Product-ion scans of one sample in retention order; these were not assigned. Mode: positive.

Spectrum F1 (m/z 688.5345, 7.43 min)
s [40-100%]: [184.075, 268.299]
m [10-40%]: [269.305, 286.302, 357.201, 358.202, 375.214, 375.295, 376.220, 377.283, 476.441, 476.479, 477.502, 494.492]
w [0-10%]: [184.033, 185.011, 185.075, 226.164, 226.212, 335.254, 351.231, 351.278, 352.254, 365.147, 370.257, 373.187, 374.208, 375.148, 376.315, 407.270, 420.244, 478.502, 495.484, 496.493, 512.475, 512.501]

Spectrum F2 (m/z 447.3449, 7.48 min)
s [40-100%]: [107.048, 145.099, 147.119, 157.098, 161.136, 171.079, 171.118, 183.114, 184.071, 189.091, 203.109, 245.224, 273.253, 397.313, 429.334, 445.319]
m [10-40%]: [107.086, 121.097, 123.080, 133.099, 143.084, 148.120, 159.118, 163.115, 175.140, 185.103, 185.129, 189.137, 227.136, 231.135, 247.235, 351.292, 355.297, 369.302, 389.285, 411.322]

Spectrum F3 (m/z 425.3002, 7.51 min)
s [40-100%]: [425.301]
w [0-10%]: [111.112, 119.084, 123.087, 144.096, 151.079, 153.105, 159.120, 181.063, 184.070, 195.106, 243.165, 247.163, 255.101, 289.166, 313.204, 331.208, 348.283, 359.219, 385.312, 423.265, 423.305]

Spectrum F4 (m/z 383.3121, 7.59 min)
s [40-100%]: [383.310]
m [10-40%]: [135.119]
w [0-10%]: [95.090, 105.068, 109.102, 133.101, 136.120, 147.109, 159.117, 161.130, 163.136, 170.981, 171.121, 175.151, 177.075, 184.071, 187.149, 191.190, 199.141, 201.161, 203.102, 203.181, 205.165, 213.163, 215.171, 217.195, 224.103, 236.240, 248.241, 254.194, 255.211, 275.238, 283.127, 291.219, 317.286, 381.262]

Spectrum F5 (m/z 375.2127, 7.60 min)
s [40-100%]: [333.164, 375.213]
m [10-40%]: [133.101, 319.144, 373.200, 373.287]
w [0-10%]: [105.065, 125.005, 150.972, 191.124, 261.195, 277.040, 277.109, 317.128, 320.156, 321.158, 331.151, 333.059, 337.183]

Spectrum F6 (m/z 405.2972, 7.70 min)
s [40-100%]: [184.072, 405.296]
m [10-40%]: [149.099, 264.270, 351.305, 360.325, 363.262, 365.230, 369.319, 403.314]
w [0-10%]: [95.075, 105.065, 107.078, 119.089, 124.985, 125.003, 125.100, 143.088, 148.118, 149.133, 159.090, 161.090, 163.073, 183.116, 184.029, 185.090, 185.140, 193.101, 194.124, 205.191, 211.144, 249.186, 257.205, 291.188, 364.257, 403.254]

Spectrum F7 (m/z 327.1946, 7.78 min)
s [40-100%]: [137.023, 215.065]
m [10-40%]: [327.196]
w [0-10%]: [105.022, 105.037, 106.003, 106.035, 109.096, 119.086, 136.132, 136.968, 139.030, 177.166, 185.204, 216.037, 216.070, 233.032, 249.139, 251.051]

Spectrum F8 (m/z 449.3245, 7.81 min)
s [40-100%]: [449.321]
m [10-40%]: [184.076, 407.276, 447.317, 447.350]
w [0-10%]: [95.091, 102.987, 120.990, 125.001, 145.110, 171.069, 177.155, 181.090, 189.147, 193.197, 227.173, 233.155, 241.194, 281.177, 319.218, 353.313, 381.226, 402.373, 409.264, 431.253]

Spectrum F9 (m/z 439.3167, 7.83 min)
s [40-100%]: [439.315]
w [0-10%]: [184.071, 437.317]

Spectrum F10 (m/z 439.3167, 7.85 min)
s [40-100%]: [439.315]
w [0-10%]: [131.042, 132.062, 149.132, 184.072, 303.124, 333.281, 353.200, 437.296]

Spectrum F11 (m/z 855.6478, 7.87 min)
s [40-100%]: [184.074, 439.316]
m [10-40%]: [440.319]
w [0-10%]: [185.075, 200.956, 206.052, 267.263, 365.268, 367.327, 385.243, 405.271, 405.314, 425.323, 437.333, 439.182, 440.160, 441.317, 442.352, 443.280, 448.356, 449.300, 449.340, 451.323, 457.311, 469.262, 469.299, 471.330, 493.324, 514.466, 517.347, 518.355, 675.528, 794.460, 797.469, 834.541, 852.566]

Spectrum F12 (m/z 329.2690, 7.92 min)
s [40-100%]: [184.073, 264.268]
m [10-40%]: [185.078, 265.270]
w [0-10%]: [98.982, 107.088, 113.059, 124.999, 137.019, 215.047, 215.068, 224.141, 228.234, 229.100, 233.033, 251.024, 251.053, 264.207, 327.073]

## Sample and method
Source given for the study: animalia
MS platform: maXis
Preparation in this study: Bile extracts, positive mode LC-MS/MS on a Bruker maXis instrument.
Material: bile
Method: positive mode LC-MS/MS, maXis
Title: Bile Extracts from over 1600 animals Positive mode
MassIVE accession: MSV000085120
